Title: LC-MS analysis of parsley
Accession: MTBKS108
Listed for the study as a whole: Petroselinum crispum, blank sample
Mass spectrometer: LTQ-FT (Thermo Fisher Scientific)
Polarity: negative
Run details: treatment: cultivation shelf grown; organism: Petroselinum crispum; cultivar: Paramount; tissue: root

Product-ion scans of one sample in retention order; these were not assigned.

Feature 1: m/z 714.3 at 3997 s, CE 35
254.2; 36.8 | 272.2; 65.4 | 288.2; 14.2 | 306.1; 92.6 | 431.2; 4.8 | 441.4; 100.0 | 667.7; 6.2 | 669.8; 4.6 | 670.5; 8.9 | 696.2; 25.3

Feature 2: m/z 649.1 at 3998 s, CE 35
254.1; 4.1 | 476.7; 10.9 | 487.5; 7.0 | 560.3; 4.6 | 573.5; 4.6 | 605.3; 100.0 | 630.1; 4.0 | 631.4; 4.4 | 632.0; 4.7 | 633.0; 4.3

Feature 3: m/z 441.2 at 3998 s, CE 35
253.1; 42.0 | 259.2; 20.0 | 279.4; 7.2 | 293.3; 15.6 | 311.2; 42.3 | 342.3; 9.2 | 381.2; 100.0 | 395.1; 10.7 | 396.8; 6.7 | 399.3; 72.4

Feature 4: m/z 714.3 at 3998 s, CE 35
254.1; 16.3 | 272.1; 47.1 | 288.2; 14.9 | 306.0; 67.3 | 307.1; 7.2 | 441.4; 63.4 | 442.4; 30.1 | 671.4; 7.3 | 685.4; 100.0 | 697.5; 95.2

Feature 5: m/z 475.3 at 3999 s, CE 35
265.4; 17.5 | 369.6; 60.3 | 391.4; 22.8 | 399.2; 19.4 | 414.6; 30.0 | 429.2; 100.0 | 430.8; 39.8 | 431.5; 71.4 | 457.4; 32.0 | 460.3; 21.6

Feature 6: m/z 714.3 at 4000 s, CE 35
254.2; 24.9 | 272.1; 50.6 | 288.3; 10.9 | 306.2; 81.2 | 438.6; 6.5 | 441.3; 100.0 | 662.4; 7.8 | 669.5; 6.7 | 670.3; 6.4 | 696.4; 17.1

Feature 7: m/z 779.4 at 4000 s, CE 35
423.6; 1.1 | 471.5; 3.6 | 585.5; 100.0 | 598.2; 1.2 | 629.4; 81.2 | 734.9; 2.3

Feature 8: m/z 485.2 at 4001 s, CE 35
389.1; 22.1 | 401.0; 32.8 | 405.4; 19.8 | 428.3; 27.4 | 429.4; 15.3 | 439.1; 45.7 | 441.1; 100.0 | 449.2; 85.4 | 467.4; 41.1 | 469.2; 31.2

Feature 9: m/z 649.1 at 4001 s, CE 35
295.2; 3.3 | 389.5; 3.4 | 431.4; 6.8 | 487.3; 12.3 | 494.9; 3.3 | 559.2; 4.9 | 599.5; 3.5 | 605.3; 100.0 | 627.0; 5.3 | 630.5; 12.6

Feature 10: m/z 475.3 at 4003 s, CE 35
311.3; 17.4 | 355.2; 16.9 | 369.4; 13.8 | 401.3; 18.9 | 429.4; 81.3 | 431.2; 100.0 | 445.1; 18.5 | 457.2; 36.5 | 457.9; 18.8 | 465.5; 13.7

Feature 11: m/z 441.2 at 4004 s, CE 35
197.2; 5.7 | 253.2; 50.1 | 259.2; 13.5 | 261.1; 5.6 | 277.2; 6.0 | 293.3; 16.8 | 311.2; 58.3 | 381.2; 100.0 | 399.2; 70.2 | 423.2; 12.7

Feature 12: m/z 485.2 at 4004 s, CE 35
405.3; 48.3 | 413.4; 30.0 | 439.4; 80.5 | 441.3; 100.0 | 448.1; 35.7 | 449.3; 54.2 | 456.6; 43.2 | 466.9; 53.6 | 469.4; 77.8 | 470.6; 26.7

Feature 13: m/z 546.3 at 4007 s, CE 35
360.2; 52.0 | 392.2; 70.6 | 449.1; 3.0 | 457.8; 3.9 | 496.4; 18.7 | 500.2; 3.7 | 502.3; 4.7 | 510.3; 7.1 | 514.4; 59.1 | 528.4; 100.0

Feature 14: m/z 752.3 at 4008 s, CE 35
274.1; 38.5 | 318.2; 19.7 | 590.4; 26.1 | 608.4; 7.9 | 634.4; 19.5 | 672.3; 5.5 | 690.4; 29.0 | 708.3; 71.3 | 716.0; 5.5 | 734.2; 100.0

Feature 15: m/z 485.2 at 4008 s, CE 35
357.1; 18.4 | 413.5; 32.3 | 421.2; 16.5 | 439.2; 16.3 | 441.2; 100.0 | 448.1; 24.9 | 449.1; 23.9 | 468.1; 23.5 | 469.4; 37.7 | 475.8; 25.1

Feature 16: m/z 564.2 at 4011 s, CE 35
269.1; 97.4 | 270.1; 84.8 | 304.2; 73.1 | 306.2; 100.0 | 432.0; 28.2 | 468.3; 15.4 | 502.6; 13.3 | 520.3; 29.0 | 528.3; 13.3 | 546.2; 21.7

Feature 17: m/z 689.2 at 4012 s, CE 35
491.5; 38.2 | 492.9; 40.5 | 541.6; 61.7 | 563.8; 46.3 | 581.3; 68.2 | 633.8; 48.7 | 635.2; 54.8 | 643.4; 98.0 | 670.5; 100.0 | 671.8; 39.4

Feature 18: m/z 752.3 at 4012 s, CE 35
240.2; 14.2 | 274.2; 45.7 | 318.2; 16.1 | 590.3; 19.2 | 608.5; 12.4 | 634.3; 25.4 | 672.4; 9.6 | 690.4; 60.4 | 708.3; 100.0 | 734.2; 91.5

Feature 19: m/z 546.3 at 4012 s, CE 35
318.2; 5.9 | 359.6; 11.7 | 360.3; 24.0 | 392.2; 68.6 | 496.4; 19.5 | 505.0; 1.9 | 510.2; 3.1 | 514.3; 43.2 | 528.4; 100.0 | 530.1; 5.3

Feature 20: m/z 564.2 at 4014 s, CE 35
254.1; 15.6 | 269.1; 100.0 | 270.1; 87.3 | 272.2; 21.2 | 304.2; 29.1 | 306.1; 46.7 | 322.2; 16.3 | 432.2; 14.8 | 520.1; 23.9 | 546.4; 14.8

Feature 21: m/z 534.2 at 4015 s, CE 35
254.1; 26.0 | 288.2; 41.5 | 306.1; 100.0 | 387.5; 11.7 | 438.4; 14.9 | 482.2; 18.2 | 490.3; 29.3 | 498.4; 12.9 | 500.3; 31.6 | 516.4; 42.9

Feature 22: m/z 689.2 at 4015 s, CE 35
337.0; 36.1 | 431.1; 87.5 | 527.3; 46.1 | 595.9; 31.6 | 603.1; 41.7 | 638.8; 34.4 | 643.1; 100.0 | 648.7; 67.0 | 666.7; 91.2 | 673.2; 62.2

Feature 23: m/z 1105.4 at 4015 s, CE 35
713.4; 6.1 | 767.6; 1.8 | 861.5; 9.5 | 891.5; 16.4 | 893.5; 2.1 | 909.3; 100.0 | 929.2; 2.4 | 963.3; 10.4 | 1057.3; 18.1 | 1087.3; 22.4

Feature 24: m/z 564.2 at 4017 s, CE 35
254.1; 19.0 | 269.1; 61.3 | 270.1; 90.7 | 272.2; 23.9 | 304.2; 39.4 | 306.2; 100.0 | 322.1; 21.1 | 432.3; 22.2 | 520.3; 44.8 | 546.3; 18.9

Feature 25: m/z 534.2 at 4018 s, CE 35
254.3; 34.1 | 288.0; 62.3 | 306.1; 100.0 | 387.3; 17.4 | 472.4; 18.0 | 482.3; 16.6 | 490.4; 42.6 | 496.3; 12.9 | 500.2; 50.8 | 516.3; 41.7

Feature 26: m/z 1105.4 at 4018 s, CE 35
712.0; 2.3 | 713.4; 7.5 | 861.5; 13.1 | 891.4; 16.8 | 909.4; 100.0 | 963.4; 15.2 | 1039.4; 2.2 | 1057.4; 13.5 | 1069.4; 2.9 | 1087.3; 26.7

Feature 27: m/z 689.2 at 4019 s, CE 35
330.9; 33.7 | 573.2; 51.2 | 581.0; 55.7 | 599.0; 69.2 | 601.5; 57.9 | 625.3; 75.4 | 643.2; 86.8 | 644.4; 53.4 | 645.3; 100.0 | 652.9; 65.1

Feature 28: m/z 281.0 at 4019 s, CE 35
113.1; 14.1 | 218.0; 10.8 | 219.3; 17.8 | 235.0; 68.3 | 237.1; 100.0 | 253.1; 11.8 | 259.1; 15.5 | 263.1; 60.2 | 265.1; 67.1 | 281.0; 37.2

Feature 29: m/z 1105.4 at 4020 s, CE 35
712.5; 2.2 | 713.3; 4.3 | 861.4; 11.8 | 891.4; 16.8 | 909.3; 100.0 | 945.5; 3.8 | 963.3; 9.1 | 1057.5; 15.3 | 1069.4; 2.4 | 1087.3; 27.8

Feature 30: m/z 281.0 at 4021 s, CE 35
194.1; 12.8 | 216.1; 6.9 | 235.1; 56.3 | 236.0; 14.5 | 237.1; 42.1 | 253.2; 8.4 | 261.0; 26.2 | 263.1; 100.0 | 265.1; 66.0 | 281.0; 31.0
